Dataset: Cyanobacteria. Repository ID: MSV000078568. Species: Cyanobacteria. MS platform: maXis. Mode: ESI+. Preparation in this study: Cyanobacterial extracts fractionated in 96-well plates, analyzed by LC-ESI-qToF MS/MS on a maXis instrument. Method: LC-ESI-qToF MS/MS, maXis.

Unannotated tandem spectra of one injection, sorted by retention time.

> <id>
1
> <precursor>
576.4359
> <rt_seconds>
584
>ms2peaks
166.088 31.7%; 199.115 29.9%; 226.950 32.9%; 380.281 34.8%; 388.843 32.3%; 565.382 30.5%; 565.901 35.4%; 573.907 69.5%
574.413 100.0%; 574.851 35.4%

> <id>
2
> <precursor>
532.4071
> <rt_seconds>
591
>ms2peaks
133.086 57.5%; 166.096 51.3%; 175.094 45.2%; 276.150 46.0%; 314.748 57.5%; 521.364 66.4%; 521.870 45.2%; 529.808 100.0%
530.343 51.3%; 530.387 66.4%

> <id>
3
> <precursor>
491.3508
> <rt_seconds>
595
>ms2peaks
183.067 51.4%; 216.924 64.9%; 261.125 51.4%; 270.309 100.0%; 271.146 55.4%; 287.895 55.4%; 291.906 66.2%; 360.124 54.1%
488.325 55.4%; 489.113 64.9%

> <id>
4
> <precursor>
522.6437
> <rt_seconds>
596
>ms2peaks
109.101 41.3%; 156.920 51.9%; 184.887 84.6%; 320.849 44.3%; 355.867 46.2%; 451.199 49.1%; 455.313 44.3%; 485.310 49.1%
520.343 62.5%; 520.573 100.0%

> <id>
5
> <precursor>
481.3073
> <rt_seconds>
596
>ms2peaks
129.987 69.2%; 284.865 96.1%; 400.902 69.2%; 436.290 86.5%; 441.292 50.0%; 443.229 73.1%; 461.700 82.6%; 478.783 94.2%
479.266 100.0%; 479.771 90.4%

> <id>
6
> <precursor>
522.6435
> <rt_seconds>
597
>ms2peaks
177.111 60.5%; 184.884 68.8%; 239.931 54.1%; 243.051 45.9%; 386.723 41.3%; 457.864 60.5%; 473.208 43.1%; 490.333 54.1%
519.319 43.1%; 520.579 100.0%

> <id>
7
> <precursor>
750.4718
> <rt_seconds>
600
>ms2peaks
226.948 13.0%; 398.917 11.8%; 456.860 11.0%; 683.448 12.0%; 704.542 11.0%; 709.376 100.0%; 710.383 28.1%; 711.375 48.2%
712.381 17.6%; 713.435 13.0%

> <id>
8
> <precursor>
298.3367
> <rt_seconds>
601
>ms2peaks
123.122 53.4%; 144.144 46.6%; 184.890 100.0%; 235.892 48.5%; 252.871 43.7%; 259.280 47.6%; 279.061 36.9%; 283.178 39.8%
296.166 45.6%

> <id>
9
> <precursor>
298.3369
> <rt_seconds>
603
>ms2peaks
158.960 41.9%; 183.141 34.1%; 184.885 100.0%; 199.182 44.2%; 211.091 35.7%; 250.859 28.7%; 256.287 27.9%; 281.156 33.4%
283.182 30.3%; 296.306 31.0%

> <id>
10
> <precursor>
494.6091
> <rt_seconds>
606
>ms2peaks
152.079 20.6%; 158.964 18.5%; 215.077 18.1%; 226.950 100.0%; 242.282 28.9%; 288.922 25.8%; 362.927 44.6%; 429.855 18.5%
455.132 25.1%; 455.313 19.5%

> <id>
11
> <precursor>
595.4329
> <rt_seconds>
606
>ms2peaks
145.027 55.6%; 158.963 50.5%; 184.886 54.6%; 226.954 100.0%; 271.079 58.6%; 388.855 52.5%; 430.912 57.6%; 460.910 52.5%
496.313 56.6%; 525.305 55.6%

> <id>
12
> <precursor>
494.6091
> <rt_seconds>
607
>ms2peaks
158.963 33.5%; 220.941 25.4%; 226.951 100.0%; 242.284 38.8%; 288.918 40.7%; 429.171 25.8%; 453.785 45.0%; 455.327 27.3%
463.777 24.4%; 491.384 28.7%

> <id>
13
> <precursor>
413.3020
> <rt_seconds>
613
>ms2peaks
109.061 29.7%; 187.093 26.1%; 289.082 31.2%; 301.141 50.0%; 349.193 65.2%; 361.187 26.8%; 410.466 100.0%; 411.163 31.9%
411.224 39.8%; 411.321 29.0%

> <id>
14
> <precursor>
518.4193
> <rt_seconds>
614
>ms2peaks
226.949 100.0%; 250.065 53.3%; 305.129 89.2%; 361.199 82.6%; 362.194 88.0%; 413.268 54.3%; 418.249 53.3%; 473.320 100.0%
477.312 54.3%; 516.315 53.3%

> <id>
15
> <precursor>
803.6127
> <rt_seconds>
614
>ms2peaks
226.952 10.9%; 301.141 9.4%; 362.926 4.2%; 413.265 100.0%; 414.269 17.8%; 415.264 5.2%

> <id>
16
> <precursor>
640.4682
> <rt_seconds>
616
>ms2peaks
220.176 71.6%; 226.946 62.7%; 265.965 61.2%; 283.260 73.1%; 291.146 68.6%; 311.313 100.0%; 378.933 64.2%; 401.936 62.7%
569.207 61.2%; 638.100 80.6%

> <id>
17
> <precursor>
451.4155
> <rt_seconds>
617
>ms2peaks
228.960 67.9%; 244.929 53.8%; 269.953 56.4%; 308.186 71.8%; 359.251 59.0%; 413.196 53.8%; 419.229 66.7%; 434.477 52.6%
449.289 100.0%; 449.410 52.6%

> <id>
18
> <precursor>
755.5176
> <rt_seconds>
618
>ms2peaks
226.951 14.9%; 352.909 10.0%; 695.359 14.4%; 696.345 13.0%; 710.383 51.0%; 711.379 100.0%; 712.383 66.5%; 713.395 13.0%
714.390 10.7%; 753.395 8.5%

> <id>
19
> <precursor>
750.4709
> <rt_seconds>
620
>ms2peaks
226.950 13.0%; 693.360 7.9%; 694.373 10.0%; 695.347 6.9%; 696.348 5.1%; 709.381 100.0%; 710.381 51.4%; 711.380 63.5%
712.385 19.0%; 713.388 6.5%

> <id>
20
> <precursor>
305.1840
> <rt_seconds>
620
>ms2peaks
55.073 32.3%; 86.938 35.5%; 114.900 30.6%; 231.079 29.8%; 303.104 100.0%; 303.183 32.3%

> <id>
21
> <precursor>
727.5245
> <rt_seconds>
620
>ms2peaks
158.968 27.2%; 252.878 46.8%; 265.961 35.3%; 294.935 30.4%; 308.955 31.5%; 362.949 27.2%; 390.321 27.2%; 675.933 26.6%
685.428 100.0%; 686.466 27.7%

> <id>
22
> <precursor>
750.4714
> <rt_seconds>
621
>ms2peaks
226.952 5.8%; 693.345 4.6%; 695.346 4.9%; 709.380 100.0%; 709.456 5.7%; 710.382 34.1%; 711.380 41.1%; 712.383 21.3%

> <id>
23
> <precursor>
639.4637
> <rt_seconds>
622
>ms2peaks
158.965 87.0%; 184.107 49.1%; 228.964 49.1%; 285.703 52.8%; 300.970 58.3%; 301.920 51.8%; 432.858 49.1%; 556.172 49.1%
569.313 100.0%; 637.404 57.4%

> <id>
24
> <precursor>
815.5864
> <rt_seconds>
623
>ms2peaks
97.100 52.2%; 226.953 100.0%; 252.878 67.4%; 325.071 47.8%; 463.037 54.4%; 474.939 47.8%; 575.359 53.3%; 610.396 45.7%
813.638 96.8%; 815.589 50.0%

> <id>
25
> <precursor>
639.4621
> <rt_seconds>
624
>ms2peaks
173.161 61.1%; 265.960 73.7%; 295.848 69.5%; 302.024 55.8%; 362.924 64.2%; 430.914 67.4%; 569.313 70.5%; 637.318 96.9%
637.393 100.0%; 637.479 83.2%

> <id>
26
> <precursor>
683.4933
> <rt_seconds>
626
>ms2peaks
226.951 100.0%; 228.943 56.3%; 293.205 55.0%; 308.882 52.5%; 385.169 55.0%; 443.843 55.0%; 534.321 52.5%; 613.349 92.5%
680.416 52.5%; 681.423 78.7%

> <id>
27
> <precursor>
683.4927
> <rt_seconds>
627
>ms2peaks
226.949 100.0%; 265.966 53.6%; 355.073 46.4%; 362.928 83.0%; 412.933 44.6%; 430.909 65.2%; 482.965 43.8%; 614.342 56.2%
681.370 68.8%; 681.490 68.8%

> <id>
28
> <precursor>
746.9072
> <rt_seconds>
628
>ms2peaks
693.344 4.9%; 709.380 100.0%; 710.383 35.6%; 711.378 23.9%

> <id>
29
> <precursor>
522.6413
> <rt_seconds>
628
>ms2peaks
184.891 56.9%; 184.982 39.6%; 320.859 65.5%; 385.227 32.4%; 388.849 100.0%; 414.747 33.1%; 440.149 36.0%; 455.258 35.3%
503.402 33.1%; 520.580 64.8%

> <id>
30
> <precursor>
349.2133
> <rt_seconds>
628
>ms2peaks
129.987 49.4%; 155.086 77.3%; 189.785 59.5%; 193.938 49.4%; 298.042 50.6%; 346.268 51.9%; 347.072 50.6%; 347.131 84.8%
347.165 100.0%; 347.265 60.8%

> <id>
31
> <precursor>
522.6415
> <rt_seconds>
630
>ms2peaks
177.058 52.1%; 184.887 37.1%; 266.291 37.1%; 270.309 100.0%; 320.866 48.6%; 388.854 51.4%; 492.541 40.0%; 498.894 40.7%
516.080 44.3%; 520.575 38.6%

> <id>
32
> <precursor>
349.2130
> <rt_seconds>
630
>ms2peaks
181.090 88.4%; 233.122 83.7%; 259.076 100.0%; 292.149 95.4%; 294.183 88.4%; 347.255 69.8%

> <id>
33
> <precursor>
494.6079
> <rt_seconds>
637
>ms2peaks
130.164 37.5%; 226.950 100.0%; 239.143 32.9%; 242.285 82.2%; 275.163 36.9%; 341.246 35.5%; 346.257 33.6%; 362.923 46.7%
434.220 34.2%; 492.302 42.8%

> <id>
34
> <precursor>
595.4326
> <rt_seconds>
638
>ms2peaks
133.082 61.7%; 184.888 64.2%; 252.889 61.7%; 285.850 74.1%; 309.210 61.7%; 320.864 100.0%; 352.808 69.1%; 429.283 60.5%
525.286 75.4%; 525.379 59.3%

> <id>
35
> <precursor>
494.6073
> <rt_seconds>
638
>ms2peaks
226.951 100.0%; 290.149 26.5%; 315.156 22.0%; 353.268 22.4%; 362.929 54.7%; 430.917 29.6%; 454.788 22.4%; 463.778 41.7%
491.763 26.0%; 492.788 27.8%

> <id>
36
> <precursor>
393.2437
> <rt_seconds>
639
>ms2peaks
149.021 39.4%; 158.962 100.0%; 167.034 40.4%; 195.118 41.3%; 201.075 48.6%; 249.110 38.5%; 257.069 36.7%; 359.142 37.6%
362.687 53.2%; 386.352 38.5%

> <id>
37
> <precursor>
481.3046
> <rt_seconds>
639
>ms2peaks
189.012 18.2%; 208.122 17.8%; 226.946 23.9%; 227.226 25.8%; 280.900 19.7%; 441.296 100.0%; 441.381 18.6%; 443.305 34.1%
447.434 17.8%; 475.108 18.2%

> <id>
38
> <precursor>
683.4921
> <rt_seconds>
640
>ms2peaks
209.070 60.5%; 217.084 55.8%; 226.949 100.0%; 252.871 61.6%; 345.893 65.1%; 390.947 57.0%; 431.877 58.1%; 441.300 67.4%
495.254 67.4%; 498.906 82.5%

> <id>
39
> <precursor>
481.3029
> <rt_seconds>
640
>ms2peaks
146.070 15.9%; 166.086 19.0%; 199.096 20.7%; 226.956 24.5%; 381.161 15.2%; 441.297 100.0%; 442.298 39.0%; 446.278 16.9%
478.798 14.8%; 479.151 15.5%

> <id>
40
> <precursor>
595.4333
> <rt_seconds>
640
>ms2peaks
117.089 34.0%; 165.016 36.4%; 184.884 33.3%; 226.950 37.7%; 243.134 35.2%; 265.960 42.0%; 311.205 33.3%; 320.874 33.3%
525.285 100.0%; 593.354 42.6%

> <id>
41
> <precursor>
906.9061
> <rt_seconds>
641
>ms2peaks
226.953 100.0%; 227.956 17.3%; 265.963 20.3%; 294.938 14.0%; 362.924 35.2%; 430.913 32.4%; 498.906 17.1%; 566.881 16.0%
634.873 23.1%; 702.867 19.9%

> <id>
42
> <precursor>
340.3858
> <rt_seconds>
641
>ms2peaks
88.077 75.9%; 130.119 77.7%; 133.991 72.2%; 135.004 75.9%; 163.070 100.0%; 191.090 85.1%; 200.199 90.7%; 214.032 68.5%
225.883 87.0%; 321.162 70.3%

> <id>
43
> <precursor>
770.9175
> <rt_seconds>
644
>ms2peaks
158.962 45.7%; 226.952 100.0%; 295.988 13.3%; 302.179 13.6%; 362.923 24.8%; 430.913 14.5%; 498.898 39.5%; 566.891 20.7%
634.873 15.0%; 767.518 15.5%

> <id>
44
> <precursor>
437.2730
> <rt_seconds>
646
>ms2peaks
150.021 81.7%; 184.891 93.4%; 185.887 65.0%; 219.996 88.4%; 252.871 60.0%; 273.071 90.0%; 300.962 61.7%; 371.160 100.0%
372.158 66.7%; 426.385 65.0%

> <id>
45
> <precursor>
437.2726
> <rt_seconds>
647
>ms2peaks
184.887 100.0%; 203.060 50.0%; 236.982 47.6%; 288.927 69.0%; 293.280 57.1%; 320.894 53.6%; 321.871 46.4%; 364.805 48.8%
371.164 50.0%; 399.272 53.6%

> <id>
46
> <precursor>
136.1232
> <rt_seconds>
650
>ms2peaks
93.059 40.4%; 105.060 44.4%; 106.066 46.5%; 107.071 66.7%; 108.065 50.5%; 120.079 91.9%; 120.097 37.4%; 121.087 100.0%

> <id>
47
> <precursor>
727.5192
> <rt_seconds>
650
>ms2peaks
158.964 100.0%; 189.090 40.0%; 198.973 39.2%; 226.954 60.8%; 252.879 65.4%; 305.165 40.0%; 307.168 47.7%; 311.259 41.5%
524.816 41.5%; 592.801 50.8%

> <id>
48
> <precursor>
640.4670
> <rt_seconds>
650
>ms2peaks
116.131 49.5%; 214.157 63.2%; 275.878 61.1%; 283.264 69.5%; 310.010 51.6%; 362.927 64.2%; 437.195 52.7%; 451.105 49.5%
569.314 100.0%; 570.315 64.2%

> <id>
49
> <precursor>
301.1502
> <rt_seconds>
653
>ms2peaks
113.061 50.5%; 170.867 49.4%; 177.114 41.9%; 184.886 100.0%; 251.030 37.6%; 270.876 51.6%; 277.894 37.6%; 283.176 50.5%
298.311 36.6%; 299.185 43.0%

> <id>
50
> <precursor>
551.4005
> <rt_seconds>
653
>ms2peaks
194.091 38.0%; 199.096 37.3%; 276.837 43.3%; 293.004 41.0%; 441.294 61.2%; 462.242 36.6%; 481.259 100.0%; 482.269 41.8%
517.293 38.0%; 549.411 68.6%

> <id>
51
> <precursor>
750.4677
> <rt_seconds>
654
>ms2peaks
693.347 5.4%; 709.380 100.0%; 710.382 39.1%; 711.380 65.8%; 712.380 17.0%; 713.385 5.4%

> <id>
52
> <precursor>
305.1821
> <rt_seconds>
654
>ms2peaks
160.978 46.4%; 177.162 55.5%; 217.100 32.7%; 235.952 49.1%; 303.050 30.9%; 303.101 100.0%; 303.161 49.1%

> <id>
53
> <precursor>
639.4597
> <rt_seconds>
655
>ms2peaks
158.974 62.8%; 226.954 100.0%; 283.251 64.0%; 362.927 72.1%; 430.911 87.2%; 569.316 80.3%; 571.326 62.8%; 591.295 65.1%
637.355 76.7%; 637.955 68.6%

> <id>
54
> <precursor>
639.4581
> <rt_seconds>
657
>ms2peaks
226.951 79.0%; 265.968 55.1%; 311.285 71.6%; 362.928 76.2%; 363.923 53.2%; 430.919 100.0%; 443.951 57.8%; 553.321 92.7%
569.317 94.5%; 637.387 56.0%

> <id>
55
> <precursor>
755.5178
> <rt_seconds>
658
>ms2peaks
226.951 11.7%; 655.317 7.6%; 684.434 5.1%; 695.344 9.1%; 697.338 5.2%; 710.386 50.0%; 711.380 100.0%; 712.385 75.6%
713.383 21.8%; 714.380 5.5%

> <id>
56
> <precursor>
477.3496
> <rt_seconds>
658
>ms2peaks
151.040 97.2%; 165.132 75.4%; 216.915 69.6%; 270.981 87.0%; 289.183 78.3%; 446.276 84.1%; 474.190 65.3%; 474.341 100.0%
475.120 72.5%; 475.809 75.4%

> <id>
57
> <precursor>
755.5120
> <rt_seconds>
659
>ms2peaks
226.953 14.4%; 362.930 5.9%; 655.315 5.1%; 694.356 5.2%; 695.337 15.2%; 710.383 26.9%; 711.379 100.0%; 712.382 71.9%
713.387 11.8%; 752.544 5.0%

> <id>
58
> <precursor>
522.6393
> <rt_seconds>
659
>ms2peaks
133.084 32.7%; 184.889 61.6%; 254.033 37.1%; 270.319 68.6%; 320.864 100.0%; 321.869 40.3%; 388.846 42.1%; 441.301 82.4%
455.308 98.7%; 520.583 60.4%

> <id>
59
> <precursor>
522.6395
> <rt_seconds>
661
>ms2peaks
184.884 35.4%; 252.876 26.4%; 270.318 28.7%; 320.860 27.6%; 321.860 34.3%; 388.849 50.4%; 455.269 25.2%; 455.314 100.0%
456.838 24.4%; 520.586 42.9%

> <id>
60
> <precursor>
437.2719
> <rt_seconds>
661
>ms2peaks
149.017 53.2%; 184.911 47.9%; 195.064 48.9%; 214.257 50.0%; 215.247 53.2%; 299.128 54.3%; 300.965 100.0%; 320.863 59.6%
338.132 50.0%; 389.212 61.7%

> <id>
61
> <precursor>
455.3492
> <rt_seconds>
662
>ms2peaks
175.015 67.2%; 208.956 75.0%; 245.098 81.3%; 252.870 100.0%; 315.154 82.8%; 320.859 87.5%; 385.154 65.6%; 385.249 68.8%
441.337 67.2%; 453.225 82.8%

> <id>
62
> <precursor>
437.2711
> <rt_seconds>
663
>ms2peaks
184.888 76.8%; 195.127 45.5%; 295.182 50.5%; 302.973 49.5%; 320.868 100.0%; 361.236 52.5%; 371.167 51.5%; 421.291 54.6%
434.255 46.5%; 435.282 61.7%

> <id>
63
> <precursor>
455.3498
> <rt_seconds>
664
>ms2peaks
175.013 60.7%; 274.954 54.5%; 298.257 43.8%; 305.163 47.3%; 363.919 46.4%; 389.174 63.4%; 413.270 59.9%; 453.241 87.5%
453.289 100.0%; 453.341 50.0%

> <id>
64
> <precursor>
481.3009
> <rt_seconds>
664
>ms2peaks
144.074 9.1%; 226.958 14.3%; 307.158 8.2%; 315.151 8.4%; 317.185 9.1%; 441.297 100.0%; 442.299 49.6%; 444.298 8.9%
478.312 8.6%; 479.372 9.1%

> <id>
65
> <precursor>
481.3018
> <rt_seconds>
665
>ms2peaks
226.263 11.6%; 254.283 22.8%; 256.263 10.6%; 315.156 9.2%; 433.324 15.5%; 434.340 10.2%; 437.480 9.0%; 441.296 100.0%
442.303 33.6%; 479.245 9.4%

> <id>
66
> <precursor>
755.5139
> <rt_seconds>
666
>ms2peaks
226.948 10.0%; 523.228 7.8%; 695.334 7.6%; 709.388 10.5%; 710.383 37.0%; 711.379 100.0%; 712.380 56.6%; 713.390 11.8%
714.381 8.2%; 753.417 11.3%

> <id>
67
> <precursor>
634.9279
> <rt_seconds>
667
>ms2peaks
121.063 21.4%; 158.963 73.2%; 226.951 84.5%; 311.294 26.5%; 362.927 100.0%; 430.913 80.6%; 498.895 24.2%; 566.882 19.7%
569.322 26.8%; 633.372 25.9%

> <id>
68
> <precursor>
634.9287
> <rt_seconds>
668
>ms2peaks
158.964 15.4%; 226.951 100.0%; 317.150 12.2%; 362.929 72.0%; 363.927 14.8%; 430.914 67.4%; 431.906 16.7%; 498.896 14.3%
570.318 13.3%; 601.358 11.7%

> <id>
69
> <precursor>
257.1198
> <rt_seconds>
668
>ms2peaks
187.056 84.6%; 240.270 100.0%; 244.072 67.3%; 255.064 86.6%; 255.096 67.3%; 255.118 80.8%; 255.158 94.2%; 255.193 76.9%

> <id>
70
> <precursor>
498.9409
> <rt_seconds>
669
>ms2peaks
158.963 12.5%; 226.951 100.0%; 294.940 16.9%; 362.923 36.0%; 388.846 12.0%; 455.311 69.9%; 456.317 33.0%; 457.311 11.8%
495.566 28.9%; 496.575 14.5%

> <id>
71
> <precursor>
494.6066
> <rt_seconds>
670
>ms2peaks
158.962 22.8%; 226.952 33.8%; 263.084 11.3%; 298.316 9.9%; 362.923 15.8%; 455.312 100.0%; 456.318 36.9%; 463.266 14.1%
464.273 9.9%; 471.809 15.3%

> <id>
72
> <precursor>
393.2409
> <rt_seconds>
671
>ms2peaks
99.079 42.9%; 158.962 100.0%; 198.199 50.6%; 226.954 42.9%; 265.953 49.5%; 282.316 42.9%; 350.972 45.1%; 390.263 48.4%
391.199 56.1%; 391.266 48.4%

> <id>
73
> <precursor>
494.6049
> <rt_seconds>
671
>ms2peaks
110.103 17.5%; 158.963 17.5%; 226.950 71.1%; 240.262 16.8%; 298.236 17.1%; 455.125 20.3%; 455.311 100.0%; 456.320 27.6%
491.306 24.4%; 492.303 20.6%

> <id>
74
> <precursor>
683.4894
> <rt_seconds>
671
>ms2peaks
226.948 100.0%; 243.266 40.8%; 265.957 47.5%; 362.916 76.7%; 442.312 39.2%; 566.874 53.3%; 617.546 54.1%; 680.407 51.7%
680.672 69.2%; 681.408 65.0%

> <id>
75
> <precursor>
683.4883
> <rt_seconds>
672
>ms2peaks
205.096 33.3%; 226.947 100.0%; 243.941 46.0%; 331.171 36.7%; 347.199 33.3%; 614.339 36.0%; 680.574 32.7%; 681.385 34.7%
681.441 41.3%; 681.540 41.3%

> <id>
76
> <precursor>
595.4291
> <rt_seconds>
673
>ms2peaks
158.182 30.8%; 184.889 41.8%; 189.100 33.0%; 226.949 42.3%; 355.066 69.8%; 430.900 38.5%; 506.556 31.3%; 525.288 100.0%
526.287 52.7%; 593.357 35.2%

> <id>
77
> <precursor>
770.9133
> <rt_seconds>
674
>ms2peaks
158.963 42.1%; 200.946 13.3%; 226.949 100.0%; 227.949 21.6%; 265.956 14.8%; 362.927 23.4%; 430.912 33.9%; 498.898 40.8%
566.882 37.4%; 634.872 30.9%

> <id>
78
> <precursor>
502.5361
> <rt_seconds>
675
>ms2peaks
175.014 31.6%; 184.890 16.5%; 191.106 17.9%; 226.951 100.0%; 227.951 29.9%; 228.948 18.6%; 265.961 16.8%; 437.237 81.1%
468.299 16.5%; 500.516 27.5%

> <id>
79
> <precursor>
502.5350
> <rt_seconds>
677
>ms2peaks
158.960 30.2%; 193.084 30.8%; 226.949 61.0%; 320.867 40.6%; 362.930 51.1%; 386.758 32.4%; 411.268 49.4%; 437.226 100.0%
485.352 46.1%; 500.506 39.6%

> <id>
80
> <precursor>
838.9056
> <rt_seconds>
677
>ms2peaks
158.962 14.5%; 226.951 100.0%; 265.962 11.8%; 362.927 25.0%; 399.302 13.1%; 430.919 17.4%; 498.908 25.4%; 566.883 27.3%
634.884 17.5%; 702.863 31.0%

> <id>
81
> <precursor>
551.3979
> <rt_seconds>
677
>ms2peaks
107.966 56.1%; 240.096 52.8%; 271.145 58.3%; 300.357 63.8%; 437.492 53.9%; 465.251 69.3%; 481.261 100.0%; 492.544 63.8%
512.243 58.3%; 517.019 64.9%

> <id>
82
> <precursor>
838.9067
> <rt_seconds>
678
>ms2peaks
158.961 10.9%; 226.951 100.0%; 227.205 10.0%; 265.960 10.2%; 362.924 16.4%; 430.917 13.4%; 498.895 15.6%; 566.883 51.5%
634.870 17.6%; 702.859 34.0%

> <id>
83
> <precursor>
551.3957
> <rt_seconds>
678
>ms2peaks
128.956 55.1%; 169.086 43.1%; 201.073 54.3%; 227.258 53.4%; 295.265 43.9%; 481.261 100.0%; 497.276 76.7%; 503.239 69.8%
548.368 49.1%; 549.356 57.7%

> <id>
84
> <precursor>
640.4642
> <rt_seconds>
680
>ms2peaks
106.066 46.0%; 108.079 78.8%; 158.968 70.8%; 174.154 46.0%; 200.955 100.0%; 226.955 64.6%; 265.965 57.5%; 270.970 50.5%
637.403 75.2%; 638.622 64.6%

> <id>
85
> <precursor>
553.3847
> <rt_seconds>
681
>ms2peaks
298.346 5.8%; 315.222 5.0%; 441.209 7.7%; 497.279 100.0%; 498.283 29.3%; 499.279 5.7%; 550.631 11.4%; 551.356 41.6%
551.627 11.8%; 551.820 8.7%

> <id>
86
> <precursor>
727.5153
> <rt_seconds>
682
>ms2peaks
158.963 57.0%; 226.954 43.0%; 252.879 43.7%; 320.864 39.4%; 388.820 36.6%; 685.425 100.0%; 686.438 82.4%; 687.435 38.7%
724.963 55.6%; 725.417 44.4%

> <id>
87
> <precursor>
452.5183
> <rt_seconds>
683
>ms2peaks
97.101 86.0%; 171.001 86.0%; 200.096 93.0%; 228.228 89.4%; 229.228 77.2%; 240.174 80.7%; 369.051 84.2%; 385.246 78.9%
449.252 100.0%; 450.753 91.2%

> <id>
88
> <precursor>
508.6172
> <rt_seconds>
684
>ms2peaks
155.065 53.4%; 158.964 54.8%; 243.123 44.5%; 265.969 37.6%; 270.316 53.4%; 421.225 53.4%; 441.296 100.0%; 469.327 56.8%
470.332 60.9%; 506.502 37.0%

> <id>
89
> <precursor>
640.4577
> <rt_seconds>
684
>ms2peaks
225.086 43.4%; 226.950 100.0%; 228.957 40.2%; 265.964 73.0%; 283.264 53.3%; 301.059 44.3%; 302.217 42.6%; 554.902 42.6%
569.308 45.1%; 638.361 60.6%

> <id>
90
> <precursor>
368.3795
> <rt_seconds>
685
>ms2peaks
129.984 10.4%; 184.889 11.0%; 278.779 14.2%; 282.317 100.0%; 283.314 25.8%; 284.349 11.8%; 308.326 32.9%; 324.321 11.2%
326.339 48.8%; 327.341 20.8%

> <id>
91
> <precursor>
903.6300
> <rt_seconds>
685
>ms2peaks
226.949 100.0%; 362.923 24.1%; 420.820 10.9%; 469.333 13.8%; 498.898 11.9%; 566.888 33.7%; 634.876 18.5%; 702.851 13.2%
770.852 31.5%; 771.832 11.7%

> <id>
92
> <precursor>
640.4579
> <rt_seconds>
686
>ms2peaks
225.036 69.9%; 301.180 67.1%; 305.113 84.9%; 362.939 67.1%; 379.934 68.5%; 465.280 72.6%; 473.267 68.5%; 498.922 75.3%
569.312 100.0%; 614.416 86.3%

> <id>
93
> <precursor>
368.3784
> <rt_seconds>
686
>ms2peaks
181.088 16.0%; 233.111 17.5%; 252.880 26.1%; 282.316 92.9%; 283.317 16.9%; 308.336 22.5%; 324.331 18.4%; 326.341 100.0%
327.346 35.6%; 363.068 16.9%

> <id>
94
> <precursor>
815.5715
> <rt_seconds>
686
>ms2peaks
184.893 28.3%; 226.951 100.0%; 362.915 35.9%; 368.349 47.8%; 430.928 71.2%; 431.916 41.9%; 455.304 32.1%; 547.355 28.3%
608.888 44.0%; 813.653 56.5%

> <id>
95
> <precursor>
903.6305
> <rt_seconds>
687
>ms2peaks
158.962 13.7%; 226.950 100.0%; 362.924 28.6%; 430.913 30.1%; 455.306 13.5%; 469.331 19.7%; 566.879 19.7%; 634.878 23.0%
702.852 28.6%; 770.852 18.7%

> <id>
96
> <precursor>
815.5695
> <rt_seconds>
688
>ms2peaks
146.916 40.4%; 226.950 100.0%; 265.961 42.1%; 293.213 29.8%; 362.924 40.4%; 368.353 30.4%; 430.912 61.4%; 524.821 38.6%
813.656 37.4%; 813.755 37.4%

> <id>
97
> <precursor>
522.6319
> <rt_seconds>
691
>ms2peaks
184.888 56.7%; 226.952 50.6%; 270.315 57.1%; 271.313 29.6%; 320.865 43.3%; 388.848 35.2%; 455.305 45.3%; 480.512 100.0%
520.323 36.8%; 520.578 53.0%

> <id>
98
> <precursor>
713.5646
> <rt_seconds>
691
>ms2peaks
180.181 51.0%; 226.948 100.0%; 262.229 55.2%; 294.940 53.1%; 297.241 52.1%; 362.933 52.1%; 456.842 65.7%; 498.896 86.5%
556.356 52.1%; 711.429 52.1%

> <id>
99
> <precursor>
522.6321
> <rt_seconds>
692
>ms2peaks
184.889 63.5%; 218.910 39.2%; 226.257 51.4%; 270.316 100.0%; 271.318 50.7%; 320.868 50.0%; 455.312 62.8%; 480.510 56.1%
520.586 58.8%; 520.784 46.0%

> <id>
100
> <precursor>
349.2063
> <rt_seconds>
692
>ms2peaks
212.025 76.3%; 218.174 72.9%; 237.808 100.0%; 318.161 74.6%; 347.123 62.7%; 347.162 91.5%; 347.205 69.5%
